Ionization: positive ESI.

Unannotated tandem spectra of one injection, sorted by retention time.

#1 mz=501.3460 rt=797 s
over 50%: 501.3481
20 to 50%: 265.0297 / 281.0568
5 to 20%: 147.0707 / 149.0500 / 247.0947 / 326.9760 / 425.3368 / 457.3620 / 471.3338

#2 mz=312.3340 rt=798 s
over 50%: 312.3347
5 to 20%: 116.1112
up to 5%: 71.0891 / 72.0480 / 95.0879 / 100.0802 / 102.0952 / 117.1158 / 130.1274 / 144.1434

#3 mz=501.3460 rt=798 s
over 50%: 501.3463
20 to 50%: 147.0714 / 281.0588
5 to 20%: 149.0528 / 247.0957 / 248.9925 / 265.0240 / 282.0595 / 326.9731 / 425.3246

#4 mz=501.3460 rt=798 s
over 50%: 501.3467
20 to 50%: 281.0580 / 326.9697
5 to 20%: 147.0699 / 148.0708 / 149.0520 / 247.0969 / 265.0279 / 425.3274 / 471.3359

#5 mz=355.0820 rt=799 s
over 50%: 73.0500 / 250.9768 / 267.0062
20 to 50%: 251.9769 / 252.9531 / 269.0060
5 to 20%: 84.0854 / 268.0084 / 268.9886 / 313.3394

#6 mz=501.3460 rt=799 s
over 50%: 501.3469
20 to 50%: 147.0717 / 247.0972 / 265.0290 / 281.0589
5 to 20%: 149.0480 / 219.0936 / 326.9864 / 401.0041 / 457.3556

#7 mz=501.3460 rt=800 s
over 50%: 281.0581 / 501.3474
20 to 50%: 282.0578
5 to 20%: 147.0710 / 149.0508 / 247.0943 / 265.0239 / 266.0312 / 326.9755 / 425.3280

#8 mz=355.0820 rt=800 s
over 50%: 73.0508 / 84.0837 / 250.9748 / 267.0069
20 to 50%: 251.9784 / 252.9563 / 268.9927
5 to 20%: 252.9736 / 268.0100 / 313.3374

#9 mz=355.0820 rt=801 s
over 50%: 73.0515 / 84.0848 / 250.9749 / 267.0086
20 to 50%: 251.9756 / 252.9673 / 268.9840
5 to 20%: 85.0887 / 222.9457 / 254.9417

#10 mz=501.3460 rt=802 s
over 50%: 501.3506
20 to 50%: 281.0568
5 to 20%: 73.0511 / 147.0688 / 149.0486 / 265.0253 / 326.9786 / 457.3603
up to 5%: 207.0378 / 247.0919

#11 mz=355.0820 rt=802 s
over 50%: 73.0498 / 84.0843 / 250.9763 / 252.9605 / 267.0100
20 to 50%: 253.9591 / 268.9893
5 to 20%: 206.9871 / 222.9442 / 251.9758

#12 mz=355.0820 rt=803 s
over 50%: 73.0511 / 84.0849 / 267.0107
20 to 50%: 222.9415 / 250.9764 / 251.9771 / 252.9510 / 268.9985
5 to 20%: 256.9162 / 325.0017

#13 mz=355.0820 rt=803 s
over 50%: 73.0503 / 250.9751 / 267.0089
20 to 50%: 84.0859 / 222.9428 / 251.9671 / 252.9574 / 268.0038 / 268.9944
5 to 20%: 324.9982

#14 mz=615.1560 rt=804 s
over 50%: 615.1544
up to 5%: 73.0496 / 221.0905 / 269.0049 / 270.9992 / 283.0579

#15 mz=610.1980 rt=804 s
over 50%: 221.0914 / 267.0074 / 281.0594
20 to 50%: 73.0506 / 147.0708 / 149.0508 / 268.9927 / 355.0795 / 400.9939
5 to 20%: 268.0077

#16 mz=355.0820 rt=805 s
over 50%: 73.0499 / 250.9777 / 267.0114
20 to 50%: 84.0861 / 222.9477 / 251.9780 / 252.9756 / 268.9782 / 269.0088 / 269.9832

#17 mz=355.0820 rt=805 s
over 50%: 73.0517 / 250.9776 / 267.0099
20 to 50%: 73.0287 / 116.0569 / 165.9841 / 252.9601 / 268.0118 / 268.9912 / 270.9837

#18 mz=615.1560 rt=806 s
over 50%: 615.1545
up to 5%: 147.0737 / 223.0901 / 269.0007 / 270.9970

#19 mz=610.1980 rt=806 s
over 50%: 221.0915 / 267.0071 / 281.0589
20 to 50%: 73.0505 / 147.0704 / 268.9917 / 355.0789 / 400.9950
5 to 20%: 149.0503 / 268.0073

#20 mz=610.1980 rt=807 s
over 50%: 221.0916 / 267.0071 / 281.0597
20 to 50%: 73.0504 / 147.0706 / 149.0504 / 268.9911 / 355.0796 / 400.9953
5 to 20%: 326.9755

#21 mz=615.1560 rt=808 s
over 50%: 615.1559
up to 5%: 149.0688 / 222.0937 / 223.0878 / 282.0703 / 329.9688 / 404.9916

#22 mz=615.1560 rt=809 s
over 50%: 615.1535
up to 5%: 147.0678 / 221.0946 / 266.9975 / 267.0173 / 269.0059 / 283.0639 / 358.0652 / 403.9899

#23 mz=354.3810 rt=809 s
over 50%: 186.1904 / 354.3820
20 to 50%: 88.0797
5 to 20%: 102.0954 / 187.1945 / 250.9777
up to 5%: 69.0738 / 186.2254

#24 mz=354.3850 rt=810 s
over 50%: 186.1911 / 354.3826
20 to 50%: 88.0785
5 to 20%: 102.0954 / 187.1946
up to 5%: 73.0516 / 116.1041 / 250.9732 / 267.0103 / 270.2804

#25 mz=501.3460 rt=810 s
over 50%: 501.3453
20 to 50%: 281.0540 / 457.3565
5 to 20%: 147.0702 / 149.0522 / 299.0662 / 326.9717 / 348.0366 / 426.3393 / 458.3495

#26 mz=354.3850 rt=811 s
over 50%: 186.1919 / 354.3829
20 to 50%: 88.0810
5 to 20%: 102.0955 / 187.1918 / 250.9733 / 270.2961
up to 5%: 79.0608 / 83.0861 / 313.3253

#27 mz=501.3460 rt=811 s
over 50%: 501.3514
5 to 20%: 147.0698 / 159.1167 / 221.1028 / 265.0309 / 282.0636 / 457.3539 / 458.3562 / 460.9585 / 462.1786

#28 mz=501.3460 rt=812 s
over 50%: 501.3470
20 to 50%: 147.0707
5 to 20%: 149.0498 / 219.1843 / 265.0261 / 281.0599 / 326.9756 / 457.3569 / 461.9751 / 471.3409

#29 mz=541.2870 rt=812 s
over 50%: 465.2697 / 467.2748
20 to 50%: 466.2738
5 to 20%: 145.1044 / 183.0283 / 277.1005 / 315.1246 / 317.1416 / 343.1551 / 468.2817

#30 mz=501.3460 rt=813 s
over 50%: 501.3465
20 to 50%: 147.0704 / 219.1826 / 281.0606
5 to 20%: 149.0511 / 251.0761 / 348.0453 / 457.3578 / 459.3194 / 462.1804

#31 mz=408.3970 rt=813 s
over 50%: 240.2399
20 to 50%: 212.2067 / 212.2429 / 380.3989
5 to 20%: 230.2550 / 241.2415 / 254.2561 / 381.4051 / 408.3968
up to 5%: 95.0900

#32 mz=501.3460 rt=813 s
over 50%: 501.3479
20 to 50%: 147.0720 / 281.0589 / 326.9787
5 to 20%: 149.0519 / 223.0297 / 265.0297 / 282.0569 / 462.1834 / 469.3275

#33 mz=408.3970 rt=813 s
over 50%: 240.2395
20 to 50%: 212.2434 / 380.4001
5 to 20%: 95.0899 / 212.2080 / 230.2581 / 241.2417 / 254.2574 / 381.4008 / 408.3930

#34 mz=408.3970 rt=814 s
over 50%: 240.2394
20 to 50%: 212.2075 / 212.2452 / 380.3964
5 to 20%: 230.2565 / 241.2401 / 254.2575 / 255.2587 / 381.4029 / 408.3916

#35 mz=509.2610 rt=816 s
over 50%: 465.2709
20 to 50%: 145.1035 / 181.1073 / 195.0290 / 315.1244 / 466.2770 / 467.2664
5 to 20%: 171.0089 / 197.0285 / 209.0443

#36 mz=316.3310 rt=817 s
over 50%: 88.0788 / 106.0877 / 316.3318
20 to 50%: 70.0709
5 to 20%: 107.0647 / 107.0914 / 134.1039 / 263.1895 / 298.3282 / 299.3120

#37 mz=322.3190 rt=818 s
over 50%: 84.0845
20 to 50%: 322.3174
5 to 20%: 85.0878 / 248.9915 / 265.0146 / 281.0574
up to 5%: 225.0497 / 265.0380 / 282.2269 / 306.1062

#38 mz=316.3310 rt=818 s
over 50%: 88.0793 / 106.0889
20 to 50%: 70.0673
5 to 20%: 71.0861 / 89.0815 / 102.0908 / 152.0528 / 254.2923 / 298.3191 / 299.3232

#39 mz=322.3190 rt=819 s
over 50%: 84.0864
20 to 50%: 248.9962 / 322.3202
5 to 20%: 73.0516 / 112.0472 / 250.0001 / 250.9805 / 265.0268 / 281.0617 / 282.0550

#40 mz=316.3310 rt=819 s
over 50%: 88.0794 / 106.0902
20 to 50%: 70.0688 / 102.0911 / 299.3257
5 to 20%: 71.0899 / 95.0872 / 154.0753 / 254.2956 / 273.3153

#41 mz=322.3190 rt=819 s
over 50%: 84.0856 / 248.9988
20 to 50%: 250.0016 / 250.9978 / 265.0271 / 322.3170
5 to 20%: 207.0469 / 281.0539 / 281.0729 / 283.0565

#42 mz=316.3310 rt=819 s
over 50%: 88.0782 / 106.0888 / 316.3287
5 to 20%: 71.0843 / 95.0830 / 128.0698 / 167.9970 / 176.9935 / 230.1840 / 236.1483

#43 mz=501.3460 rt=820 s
over 50%: 501.3502
5 to 20%: 281.0633 / 425.3281 / 457.3547 / 459.3996 / 471.3366
up to 5%: 149.0523 / 426.3300 / 458.3586 / 473.3562

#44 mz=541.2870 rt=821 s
over 50%: 465.2697 / 467.2763
20 to 50%: 466.2739
5 to 20%: 131.0902 / 145.1059 / 263.0891 / 315.1288 / 317.1279 / 468.2811 / 469.2835

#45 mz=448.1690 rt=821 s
over 50%: 448.1663
5 to 20%: 93.0737 / 105.0747 / 141.9835 / 145.1056 / 224.9696 / 266.9800 / 306.9991 / 320.0080 / 406.1523

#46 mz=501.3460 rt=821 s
over 50%: 501.3504
5 to 20%: 299.0563 / 305.9831 / 307.2119 / 425.3361 / 426.3204 / 457.3519 / 469.3229 / 471.3027 / 471.3423

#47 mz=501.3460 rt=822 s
over 50%: 501.3472
20 to 50%: 457.3533
5 to 20%: 73.0435 / 149.0587 / 281.0585 / 326.9725 / 362.0510 / 440.3705 / 458.3532 / 471.3301

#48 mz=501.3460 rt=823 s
over 50%: 501.3486
20 to 50%: 281.0598 / 457.3384 / 457.5385 / 462.1829
5 to 20%: 131.9953 / 147.0738 / 248.9869 / 457.3721 / 471.3267

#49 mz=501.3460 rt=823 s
over 50%: 501.3427
5 to 20%: 230.9388 / 265.0189 / 267.0095 / 277.1096 / 281.0598 / 432.1377 / 445.4198 / 462.1895 / 463.3741

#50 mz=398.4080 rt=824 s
over 50%: 230.2546
20 to 50%: 212.2442
5 to 20%: 81.0744 / 95.0899 / 147.1203 / 213.1895 / 213.2475 / 231.2581
up to 5%: 105.0712 / 212.2105

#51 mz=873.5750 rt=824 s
over 50%: 873.5756
20 to 50%: 617.3300
5 to 20%: 618.3329 / 631.3433 / 645.3608 / 659.3795
up to 5%: 390.0865 / 405.1482 / 632.3477 / 646.3637

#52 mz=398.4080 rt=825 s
over 50%: 230.2551
5 to 20%: 95.0904 / 109.1059 / 119.0882 / 147.1205 / 212.2437 / 213.1914 / 231.2566
up to 5%: 105.0732 / 121.1033

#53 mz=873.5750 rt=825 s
over 50%: 873.5740
20 to 50%: 617.3284
5 to 20%: 631.3450 / 645.3586 / 659.3786
up to 5%: 390.0878 / 405.1492 / 618.3333 / 632.3472 / 660.3715

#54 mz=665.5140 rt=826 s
over 50%: 665.5118
5 to 20%: 353.2401
up to 5%: 121.0153 / 354.2407 / 383.1458 / 384.1591 / 409.2701 / 495.2801 / 496.2747 / 497.2784

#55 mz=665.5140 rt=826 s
over 50%: 665.5133
5 to 20%: 353.2393
up to 5%: 328.0927 / 354.2441 / 383.1497 / 384.1523 / 409.2563 / 439.2114 / 440.2124 / 496.2820

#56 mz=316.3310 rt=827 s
over 50%: 88.0807 / 106.0901 / 316.3327
20 to 50%: 298.3184
5 to 20%: 71.0719 / 71.0893 / 81.0742 / 102.0869 / 124.0859 / 143.0735

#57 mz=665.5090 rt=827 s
over 50%: 665.5114
5 to 20%: 353.2410 / 383.1480 / 384.1523 / 440.2179 / 496.2798
up to 5%: 327.0877 / 328.0870 / 409.2666 / 439.2112

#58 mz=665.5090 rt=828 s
over 50%: 665.5118
20 to 50%: 353.2383 / 440.2200 / 496.2813
5 to 20%: 327.0872 / 383.1476 / 384.1542 / 409.2654 / 439.2149 / 495.2793

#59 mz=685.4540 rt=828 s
over 50%: 685.4484
up to 5%: 111.1209 / 121.0149 / 246.2286 / 268.1348 / 312.1277 / 376.1631 / 514.2362 / 626.4490 / 671.3611

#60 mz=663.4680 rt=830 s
over 50%: 383.1506 / 439.2147 / 495.2782
20 to 50%: 327.0865 / 440.2188 / 496.2816
5 to 20%: 328.0905 / 384.1536 / 551.3430
up to 5%: 552.3420

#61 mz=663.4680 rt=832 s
over 50%: 383.1495 / 439.2128 / 495.2763
20 to 50%: 327.0863 / 440.2160 / 496.2801
5 to 20%: 328.0898 / 384.1526 / 551.3388
up to 5%: 552.3432

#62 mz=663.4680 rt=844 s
over 50%: 383.1507 / 439.2148 / 495.2777
20 to 50%: 327.0859 / 496.2827
5 to 20%: 384.1525 / 440.2181 / 551.3409
up to 5%: 328.0908 / 407.2261

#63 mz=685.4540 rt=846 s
over 50%: 685.4551
up to 5%: 109.1110 / 267.1165 / 305.1332 / 519.2543 / 618.3242 / 647.5056 / 648.5024 / 649.5178 / 667.3677

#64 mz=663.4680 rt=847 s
over 50%: 383.1519 / 439.2151 / 495.2780
20 to 50%: 327.0864 / 496.2801
5 to 20%: 384.1562 / 440.2180 / 551.3406
up to 5%: 328.0922 / 552.3474

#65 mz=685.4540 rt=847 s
over 50%: 685.4518
20 to 50%: 647.5011
5 to 20%: 111.0502 / 648.5116 / 649.5085
up to 5%: 133.1008 / 147.0678 / 335.2187 / 511.0359 / 630.4893

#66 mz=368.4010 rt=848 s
over 50%: 200.2071 / 368.4007
20 to 50%: 88.0789
5 to 20%: 83.0895 / 88.9377 / 102.0960 / 201.2120 / 324.3353
up to 5%: 79.0556 / 116.1126

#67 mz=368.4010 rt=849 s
over 50%: 200.2077 / 368.4004
20 to 50%: 88.0812 / 102.0955
5 to 20%: 95.0905 / 165.9837 / 201.2143 / 248.9962
up to 5%: 285.3191 / 324.3275

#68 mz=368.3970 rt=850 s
over 50%: 200.2073 / 368.3997
20 to 50%: 88.0784
5 to 20%: 95.0877 / 102.0980 / 148.9848 / 166.9828 / 201.2084 / 267.0122 / 270.2886

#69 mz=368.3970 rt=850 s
over 50%: 200.2071 / 368.3980
20 to 50%: 266.9998 / 326.9847
5 to 20%: 88.0796 / 165.9846 / 201.2142 / 250.9790 / 324.3437 / 326.9586

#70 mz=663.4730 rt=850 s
over 50%: 383.1515 / 439.2150 / 495.2787
20 to 50%: 327.0870 / 496.2835
5 to 20%: 328.0879 / 384.1617 / 440.2187 / 551.3365 / 551.3627

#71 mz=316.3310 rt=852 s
over 50%: 88.0805 / 106.0903 / 316.3324
5 to 20%: 70.0675 / 71.0747 / 107.0921 / 132.0865 / 136.9069 / 298.3206 / 305.1216

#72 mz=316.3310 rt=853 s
over 50%: 88.0778 / 106.0915 / 316.3323
20 to 50%: 102.0950
5 to 20%: 70.0675 / 71.0862 / 89.0818 / 107.0906 / 126.9622 / 299.3272

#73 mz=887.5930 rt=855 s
over 50%: 645.3605 / 887.5916
5 to 20%: 631.3433 / 646.3634
up to 5%: 347.1029 / 405.1460 / 647.3616 / 659.3826

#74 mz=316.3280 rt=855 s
over 50%: 88.0801 / 106.0902
20 to 50%: 70.0676 / 316.3326
5 to 20%: 71.0900 / 85.1043 / 89.0850 / 102.0957 / 107.0892 / 254.2903

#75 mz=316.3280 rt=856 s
over 50%: 88.0789 / 106.0910 / 316.3309
5 to 20%: 88.0865 / 89.0874 / 101.0896 / 200.0511 / 239.1168 / 286.1650 / 298.3184

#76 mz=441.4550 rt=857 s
over 50%: 230.2548
5 to 20%: 212.2438 / 231.2582

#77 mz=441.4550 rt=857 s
over 50%: 230.2549
5 to 20%: 212.2443 / 231.2590

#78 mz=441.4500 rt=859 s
over 50%: 230.2548
5 to 20%: 212.2435 / 231.2590

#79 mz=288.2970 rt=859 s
over 50%: 88.0815 / 106.0903
20 to 50%: 70.0687 / 288.3005
5 to 20%: 71.0766 / 98.9660 / 203.0031 / 223.0988 / 250.9773 / 270.2849

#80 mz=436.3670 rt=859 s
over 50%: 91.0585
5 to 20%: 92.0623 / 106.0698 / 165.0750 / 166.0818 / 181.1065

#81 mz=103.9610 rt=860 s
over 50%: 92.0538
20 to 50%: 77.0416 / 93.0597
5 to 20%: 62.9316 / 78.0367 / 78.0515 / 79.0643

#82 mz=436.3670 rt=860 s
over 50%: 91.0583
5 to 20%: 92.0626 / 166.0801 / 181.1082
up to 5%: 106.0718 / 153.0665 / 165.0745 / 182.1129

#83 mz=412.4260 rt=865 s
over 50%: 230.2552
20 to 50%: 212.2426
5 to 20%: 227.2085 / 231.2585

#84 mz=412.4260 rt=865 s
over 50%: 230.2554
20 to 50%: 212.2445
5 to 20%: 227.2077 / 231.2589

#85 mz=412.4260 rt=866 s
over 50%: 230.2555
20 to 50%: 212.2448
5 to 20%: 227.2099 / 231.2594

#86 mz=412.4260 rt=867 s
over 50%: 230.2552
20 to 50%: 212.2441
5 to 20%: 227.2078 / 231.2596

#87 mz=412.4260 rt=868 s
over 50%: 230.2552
20 to 50%: 212.2444
5 to 20%: 227.2097 / 231.2576
up to 5%: 394.4118

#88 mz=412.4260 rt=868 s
over 50%: 230.2555
20 to 50%: 212.2444
5 to 20%: 227.2100 / 231.2585
up to 5%: 213.2491

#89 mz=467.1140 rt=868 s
over 50%: 467.1121
5 to 20%: 235.0184 / 298.3177
up to 5%: 105.0690 / 108.1002 / 207.2431 / 228.2796 / 255.0804 / 341.0313 / 407.3364

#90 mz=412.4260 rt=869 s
over 50%: 230.2551
20 to 50%: 212.2446
5 to 20%: 227.2064 / 231.2590
up to 5%: 394.4130

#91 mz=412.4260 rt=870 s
over 50%: 230.2548
20 to 50%: 212.2438
5 to 20%: 227.2094 / 231.2567
up to 5%: 95.0899 / 394.4113

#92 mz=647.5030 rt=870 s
over 50%: 647.5012
5 to 20%: 335.2290
up to 5%: 313.2856 / 336.2336 / 391.2557 / 536.3892

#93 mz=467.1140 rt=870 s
over 50%: 467.1170
5 to 20%: 105.0740 / 298.3128
up to 5%: 69.0791 / 185.0175 / 237.0585 / 241.2286 / 270.2859 / 320.1564 / 345.1652

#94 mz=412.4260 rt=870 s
over 50%: 230.2552
20 to 50%: 212.2433
5 to 20%: 227.2051 / 231.2581
up to 5%: 213.2448 / 394.4147

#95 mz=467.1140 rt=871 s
over 50%: 467.1130
5 to 20%: 102.0921 / 287.2371 / 298.3232 / 449.8718
up to 5%: 95.0898 / 174.0981 / 242.2504 / 345.1538 / 420.1691

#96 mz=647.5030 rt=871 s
over 50%: 647.5016
20 to 50%: 335.2289
5 to 20%: 336.2331 / 391.2519
up to 5%: 81.0716 / 313.2863 / 507.3727

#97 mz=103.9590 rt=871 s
over 50%: 93.0585
20 to 50%: 65.0414 / 78.0346 / 80.0623 / 92.0521
5 to 20%: 66.0506 / 67.0554 / 77.0405

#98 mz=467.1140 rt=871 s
over 50%: 467.1153
5 to 20%: 200.1138 / 298.3186 / 299.3264 / 322.7619 / 362.1736 / 409.0073
up to 5%: 130.1335 / 346.1605 / 350.3080

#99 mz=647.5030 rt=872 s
over 50%: 647.5006
20 to 50%: 335.2286
5 to 20%: 336.2292
up to 5%: 313.2890 / 391.2643

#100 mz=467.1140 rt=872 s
over 50%: 467.1161
20 to 50%: 298.3150
5 to 20%: 85.1041 / 123.1147 / 200.1118 / 200.2380 / 239.0595 / 294.9746 / 304.9984 / 452.4470

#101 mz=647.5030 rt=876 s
over 50%: 647.5019
20 to 50%: 335.2301
5 to 20%: 336.2321 / 391.2571
up to 5%: 81.0733 / 95.0861 / 313.2856 / 337.2370 / 392.2562 / 589.2799

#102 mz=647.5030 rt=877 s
over 50%: 647.5020
20 to 50%: 335.2263
5 to 20%: 391.2631
up to 5%: 95.0911 / 119.0924 / 225.0975 / 313.2895 / 313.3055 / 336.2160 / 336.2388

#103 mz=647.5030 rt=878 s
over 50%: 647.5016
20 to 50%: 335.2290
up to 5%: 81.0734 / 95.0910 / 201.1679 / 225.1018 / 336.2308 / 337.2377 / 391.2565 / 392.2595

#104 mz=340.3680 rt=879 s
over 50%: 88.0802 / 102.0979 / 340.3675
20 to 50%: 74.0639 / 81.0739
5 to 20%: 72.0450 / 79.0676 / 95.0889 / 96.0931 / 228.2373

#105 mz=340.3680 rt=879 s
over 50%: 340.3655
20 to 50%: 88.0801
5 to 20%: 79.0610 / 86.0661 / 100.0784 / 102.0950 / 114.0935 / 115.9660 / 116.1142 / 130.1218

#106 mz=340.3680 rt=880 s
over 50%: 340.3683
20 to 50%: 102.0975
5 to 20%: 79.0601 / 88.0786 / 93.0724 / 97.0684 / 100.0817 / 112.0908 / 130.1280 / 294.1839

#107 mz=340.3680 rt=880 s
over 50%: 88.0800 / 340.3667
20 to 50%: 74.0632 / 102.0956
5 to 20%: 72.0864 / 81.0729 / 83.0909 / 86.0638 / 116.1146 / 144.1454

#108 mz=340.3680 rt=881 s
over 50%: 340.3709
20 to 50%: 88.0756 / 102.0939
5 to 20%: 85.1089 / 95.0889 / 104.0942 / 111.0846 / 116.1108 / 144.1397 / 240.2831

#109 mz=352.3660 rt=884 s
over 50%: 352.3676
20 to 50%: 86.1005
up to 5%: 73.0492 / 140.1120 / 156.1429 / 267.0083

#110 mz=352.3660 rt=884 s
over 50%: 352.3661
20 to 50%: 86.1008
up to 5%: 112.0820 / 140.1113 / 142.1261 / 156.1443

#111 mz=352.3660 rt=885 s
over 50%: 352.3669
20 to 50%: 86.1005
up to 5%: 84.0855 / 87.1028 / 112.0791 / 140.1107 / 142.1267 / 156.1455

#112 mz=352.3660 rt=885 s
over 50%: 352.3666
20 to 50%: 86.1005
up to 5%: 87.1032 / 140.1132 / 142.1262 / 156.1441

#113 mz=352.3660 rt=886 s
over 50%: 352.3670
20 to 50%: 86.1003
up to 5%: 87.1038 / 112.0778 / 142.1292 / 156.1449 / 170.1608

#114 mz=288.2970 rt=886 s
over 50%: 88.0801 / 106.0906
20 to 50%: 70.0688 / 270.2918 / 288.2963
5 to 20%: 100.0797 / 102.0954 / 135.1107 / 177.9856 / 271.2757

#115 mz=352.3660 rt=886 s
over 50%: 352.3679
20 to 50%: 86.1006
up to 5%: 87.1028 / 140.1117 / 142.1298 / 156.1456

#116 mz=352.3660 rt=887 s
over 50%: 352.3675
20 to 50%: 86.1007
up to 5%: 73.0463 / 87.1037 / 112.0783 / 140.1103 / 142.1260 / 154.1262 / 156.1457

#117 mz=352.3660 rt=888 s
over 50%: 352.3674
20 to 50%: 86.1014
up to 5%: 83.0882 / 84.0846 / 87.1049 / 209.1238 / 233.2192 / 270.0732 / 278.2536 / 345.7190

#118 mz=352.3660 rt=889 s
over 50%: 352.3658
20 to 50%: 86.1005
5 to 20%: 84.0866
up to 5%: 95.0878 / 140.1193 / 157.1481 / 202.0501 / 229.0417 / 270.0684 / 305.1449
